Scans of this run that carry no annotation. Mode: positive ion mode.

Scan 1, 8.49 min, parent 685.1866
445.1184 <36>
430.0919 <45>
429.0945 <79>
372.1005 <28>
371.1029 <66>
360.0275 <27>
359.0329 <73>
356.0752 <37>
355.0712 <100>
299.0596 <68>
286.0083 <22>
285.0096 <62>
281.0490 <25>
266.9964 <36>
239.0966 <28>
225.0411 <44>
223.0659 <64>
191.0014 <24>

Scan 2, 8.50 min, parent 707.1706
707.1631 <100>
417.2042 <12>
373.0960 <12>
372.1021 <12>
371.1189 <12>
338.1121 <12>
337.1106 <19>
313.2765 <14>
303.0870 <12>
287.0057 <12>
286.0175 <16>
283.0430 <23>
246.2997 <12>
225.0224 <12>
224.0641 <12>
223.0636 <38>
123.0864 <13>
120.0884 <15>

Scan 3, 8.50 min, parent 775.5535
694.0056 <41>
621.4213 <38>
563.3688 <100>
505.3512 <28>
447.2981 <84>
389.2538 <42>
371.2459 <31>
254.9668 <29>
243.9423 <28>
233.1810 <48>
186.1206 <50>
177.1188 <26>
175.1307 <51>
157.1095 <29>
117.0932 <84>
101.0969 <45>
99.0788 <34>
81.0306 <50>

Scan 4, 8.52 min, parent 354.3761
354.3759 <100>
321.3329 <19>
308.9038 <11>
303.3019 <11>
284.2948 <12>
277.7120 <11>
242.8914 <13>
235.0895 <14>
234.0693 <11>
195.1785 <12>
179.1104 <15>
165.8690 <11>
157.0131 <17>
123.1212 <11>
115.9639 <13>
105.0321 <15>
103.0738 <16>
85.0648 <14>

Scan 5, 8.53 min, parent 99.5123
98.0068 <8>
97.0858 <4>
97.0298 <5>
97.0093 <100>
89.0021 <10>
88.0458 <4>
88.0038 <39>
83.9976 <6>

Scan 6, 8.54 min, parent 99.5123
98.0069 <14>
97.0092 <100>
92.0047 <4>
88.9968 <4>
88.0372 <4>
88.0046 <27>
81.1008 <4>
78.9988 <28>

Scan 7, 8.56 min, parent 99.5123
98.0035 <8>
97.0100 <100>
93.9971 <6>
92.9470 <4>
91.0096 <4>
89.0021 <12>
88.0027 <26>
87.8630 <5>
84.9960 <4>
83.9934 <4>
79.9973 <8>
78.9997 <6>

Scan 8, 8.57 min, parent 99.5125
98.0091 <28>
97.0090 <100>
93.0040 <6>
89.0034 <17>
88.0041 <62>
84.9949 <5>
83.0546 <6>

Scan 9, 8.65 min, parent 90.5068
88.5043 <19>
88.0041 <100>

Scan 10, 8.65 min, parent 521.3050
521.3068 <100>
504.2913 <14>
409.1791 <14>
395.0691 <11>
335.3583 <11>
320.2391 <12>
300.0415 <12>
299.0660 <16>
293.0443 <12>
279.1880 <10>
262.0619 <12>
227.0325 <19>
190.9089 <10>
188.0216 <10>
181.0537 <13>
155.1815 <9>
152.8391 <10>
107.0811 <10>

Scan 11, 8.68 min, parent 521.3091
521.3098 <100>
519.3969 <7>
461.3257 <12>
419.0091 <7>
408.8810 <7>
396.0586 <8>
334.8374 <9>
234.1245 <9>
227.0219 <8>
222.0075 <9>
209.8673 <8>
205.0680 <10>
190.9006 <10>
167.1121 <8>
167.0598 <9>
138.0636 <9>
95.0862 <15>
92.0596 <10>

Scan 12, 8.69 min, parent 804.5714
745.8303 <41>
737.5083 <35>
679.4703 <83>
621.4084 <35>
563.3814 <79>
505.3338 <57>
447.2898 <53>
389.2525 <78>
293.7040 <27>
233.1739 <70>
215.1479 <39>
186.1248 <100>
175.1271 <35>
157.1194 <33>
157.1029 <31>
117.0930 <76>
115.0743 <36>
99.0782 <48>

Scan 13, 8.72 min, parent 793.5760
503.3173 <16>
425.3127 <20>
309.2186 <14>
233.1756 <25>
215.1636 <22>
190.9046 <18>
176.1344 <16>
175.1378 <62>
166.1278 <82>
157.1222 <20>
146.1094 <16>
137.1064 <49>
117.0922 <100>
115.0766 <44>
108.0852 <56>
99.0792 <70>
87.0430 <52>
77.0614 <16>

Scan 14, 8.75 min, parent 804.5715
745.1707 <49>
679.4611 <68>
621.4199 <53>
505.3360 <46>
448.2958 <32>
447.2930 <69>
389.2570 <56>
235.1634 <33>
215.1479 <51>
190.9077 <33>
186.1254 <78>
175.1348 <61>
157.1198 <61>
157.1086 <50>
117.0898 <57>
99.0776 <37>
81.0713 <37>
81.0311 <100>

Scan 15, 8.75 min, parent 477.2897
365.1617 <100>
358.2620 <52>
352.7637 <56>
337.1086 <64>
316.9579 <64>
310.1028 <95>
251.0413 <59>
233.0851 <52>
231.0810 <54>
227.0877 <61>
192.0548 <72>
159.9807 <52>
155.0322 <77>
147.1182 <52>
142.0716 <72>
133.9458 <67>
131.9720 <72>
104.9651 <56>

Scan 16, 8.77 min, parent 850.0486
850.0458 <7>
809.9999 <9>
809.0018 <29>
807.9987 <100>
757.7260 <6>
675.9805 <8>
670.9484 <5>
500.2291 <6>
317.9329 <6>
247.9291 <6>
246.9236 <12>
245.9363 <16>
243.9399 <8>
228.9093 <5>
227.9289 <9>
199.9680 <5>
199.0653 <7>
165.9392 <5>

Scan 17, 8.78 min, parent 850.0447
850.0441 <14>
846.0688 <8>
808.9932 <19>
808.0057 <100>
675.9772 <16>
563.9771 <8>
543.9603 <12>
523.3776 <8>
372.9812 <8>
337.1019 <8>
301.7890 <7>
265.2465 <9>
247.9343 <12>
246.9242 <9>
243.9467 <13>
236.9611 <9>
228.9087 <11>
216.9543 <11>

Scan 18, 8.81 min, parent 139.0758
139.0734 <100>
126.9652 <9>
123.0632 <4>
119.9572 <10>
116.9697 <15>
112.0533 <9>
85.0290 <6>
78.9290 <7>

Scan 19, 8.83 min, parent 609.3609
609.3620 <100>
585.0779 <6>
465.2849 <6>
356.2598 <5>
293.1460 <6>
268.3062 <5>
248.2458 <5>
243.0817 <7>
233.0854 <5>
223.2367 <5>
211.0763 <6>
175.1355 <6>
172.0318 <6>
161.1347 <6>
155.0339 <8>
149.1395 <5>
117.0891 <6>
81.0714 <5>

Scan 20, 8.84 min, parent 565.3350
565.3365 <100>
458.1076 <7>
429.7397 <6>
380.2578 <5>
328.3396 <6>
327.3391 <6>
322.2002 <6>
310.3134 <9>
309.3187 <8>
299.3135 <9>
293.1376 <6>
282.2796 <30>
281.3056 <6>
231.0906 <9>
190.9062 <5>
135.9693 <5>
120.0885 <6>
97.0690 <6>

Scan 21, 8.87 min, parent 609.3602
609.3634 <100>
607.4352 <4>
590.6382 <7>
566.5603 <4>
484.3329 <5>
337.1167 <6>
286.9803 <4>
271.1146 <8>
268.2974 <6>
229.1071 <5>
223.1722 <4>
199.0621 <4>
181.1669 <4>
180.9182 <6>
178.8110 <5>
175.1381 <7>
127.0777 <4>
123.0454 <4>

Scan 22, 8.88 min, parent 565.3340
565.3361 <100>
496.3543 <5>
447.2917 <4>
352.1877 <4>
327.3326 <6>
310.3141 <8>
309.3290 <9>
299.3094 <6>
282.2831 <14>
247.0147 <4>
239.1006 <4>
229.0654 <5>
192.8546 <4>
186.1279 <5>
157.1011 <5>
149.0593 <4>
119.0830 <4>
116.9882 <4>

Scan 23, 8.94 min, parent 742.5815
724.5811 <39>
563.5179 <34>
562.5227 <46>
544.5099 <23>
503.1134 <39>
429.0802 <24>
415.0354 <29>
355.0712 <25>
344.9868 <23>
300.0619 <38>
299.0628 <100>
281.0509 <29>
262.2561 <86>
241.0894 <24>
167.0539 <31>
149.0454 <51>
117.0924 <58>
108.0854 <36>

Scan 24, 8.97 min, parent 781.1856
781.1859 <100>
693.9981 <92>
375.1151 <22>
371.0954 <36>
357.0715 <22>
356.0668 <38>
355.0744 <32>
301.0640 <24>
299.0624 <36>
297.0896 <29>
285.0096 <52>
268.9869 <32>
267.9955 <25>
266.9997 <31>
225.0408 <22>
207.0339 <24>
150.0442 <34>
117.0935 <44>

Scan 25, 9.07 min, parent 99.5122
98.0083 <19>
97.0083 <100>
88.0039 <16>
78.9990 <13>

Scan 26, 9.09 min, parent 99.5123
98.0086 <27>
97.9702 <4>
97.0110 <100>
93.0035 <7>
89.0023 <18>
88.0050 <72>
78.9980 <24>

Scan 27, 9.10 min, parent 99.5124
98.0005 <27>
97.0094 <100>
89.0019 <15>
88.0045 <36>

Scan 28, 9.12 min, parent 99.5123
97.0088 <100>
93.0026 <9>
89.0002 <10>
88.0033 <59>
80.9393 <8>
79.9952 <9>

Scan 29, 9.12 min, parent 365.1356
365.1406 <100>
363.1743 <11>
323.2353 <8>
323.1100 <11>
295.9278 <7>
267.0740 <8>
264.1647 <6>
263.1111 <6>
218.9895 <9>
162.9093 <8>
151.1507 <7>
145.0997 <8>
139.0766 <11>
123.0403 <8>
121.0985 <7>
117.0697 <6>
101.1150 <8>
81.0695 <7>

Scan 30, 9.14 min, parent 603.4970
603.4969 <100>
601.4850 <16>
558.0487 <3>
401.2197 <3>
376.7287 <3>
323.2648 <5>
321.2332 <4>
243.8644 <3>
233.1895 <9>
205.1610 <3>
198.9935 <5>
189.1112 <3>
189.0811 <4>
164.9855 <3>
157.1195 <5>
157.0152 <5>
131.0820 <3>
95.0834 <3>

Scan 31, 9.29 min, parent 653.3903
653.3878 <100>
642.6392 <5>
636.6837 <7>
635.6524 <23>
634.6495 <40>
616.6364 <8>
538.2729 <5>
368.3861 <12>
338.1077 <9>
337.1075 <38>
284.2977 <10>
280.2741 <5>
266.2846 <7>
264.2706 <6>
254.2852 <6>
123.0798 <6>
97.0689 <5>
81.0683 <9>

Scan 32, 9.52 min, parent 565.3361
565.3408 <100>
531.2439 <4>
526.2394 <4>
478.3019 <4>
359.1639 <5>
327.3423 <7>
309.3274 <4>
299.8681 <5>
299.3038 <10>
282.2781 <7>
271.1189 <4>
265.2609 <6>
261.0047 <4>
193.1215 <5>
132.1022 <4>
99.0460 <5>
85.1026 <7>
81.0679 <4>

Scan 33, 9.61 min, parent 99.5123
97.0090 <100>
88.0051 <35>

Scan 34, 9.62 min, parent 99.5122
98.0071 <19>
97.0091 <100>
89.0004 <35>
88.0032 <40>
84.9088 <3>
83.0505 <15>
79.9966 <12>

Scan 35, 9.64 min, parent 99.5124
98.0082 <18>
97.0088 <100>
88.0046 <25>
78.9982 <6>

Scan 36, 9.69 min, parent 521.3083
521.3078 <100>
519.1923 <4>
344.9809 <5>
341.0112 <5>
301.0568 <5>
300.0512 <6>
281.0536 <6>
266.9959 <6>
263.1595 <4>
237.1363 <5>
225.0380 <5>
223.0643 <12>
209.0155 <5>
197.0164 <5>
167.0608 <7>
166.0609 <5>
149.0463 <11>
79.0537 <4>

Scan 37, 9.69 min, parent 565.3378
565.3380 <100>
563.2916 <4>
562.3979 <4>
384.9333 <3>
321.1850 <3>
310.3087 <11>
299.3069 <4>
283.2837 <6>
282.2769 <6>
280.2637 <3>
276.2033 <3>
211.9943 <4>
205.0159 <3>
199.0902 <3>
183.0997 <4>
155.0272 <3>
137.0524 <4>
123.0464 <3>

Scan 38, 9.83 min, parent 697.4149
697.4135 <100>
653.4402 <3>
433.7533 <3>
351.1347 <3>
345.1994 <4>
328.2812 <3>
253.1038 <3>
223.0880 <4>
205.0133 <4>
199.0607 <4>
179.0076 <4>
177.1624 <3>
170.9885 <3>
167.1087 <3>
149.1363 <5>
139.9548 <4>
87.1001 <4>
85.0289 <4>

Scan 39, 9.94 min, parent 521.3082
521.3093 <100>
519.3789 <8>
474.1727 <6>
337.0871 <6>
301.1240 <6>
299.0644 <20>
281.0496 <6>
274.7878 <6>
269.1201 <6>
243.0838 <6>
240.2333 <6>
225.0449 <6>
223.0707 <10>
210.0966 <7>
190.9023 <11>
147.0707 <8>
137.0574 <6>
112.0131 <7>

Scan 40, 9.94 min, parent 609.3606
609.3604 <100>
571.5361 <3>
519.3231 <3>
497.2314 <4>
411.0824 <4>
321.1458 <4>
314.8364 <4>
214.0768 <3>
198.0945 <4>
191.1106 <3>
183.0580 <3>
172.9866 <3>
155.0251 <4>
140.0528 <4>
123.0430 <7>
115.9654 <3>
111.0811 <4>
95.0845 <4>

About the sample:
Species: Homo sapiens
Instrument: maXis
Treatment: antibiotic use: <6 months
Clinical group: rotavirus vaccine responder
Extract: 90% ethanol
Material: stool
Cesarean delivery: No
Study: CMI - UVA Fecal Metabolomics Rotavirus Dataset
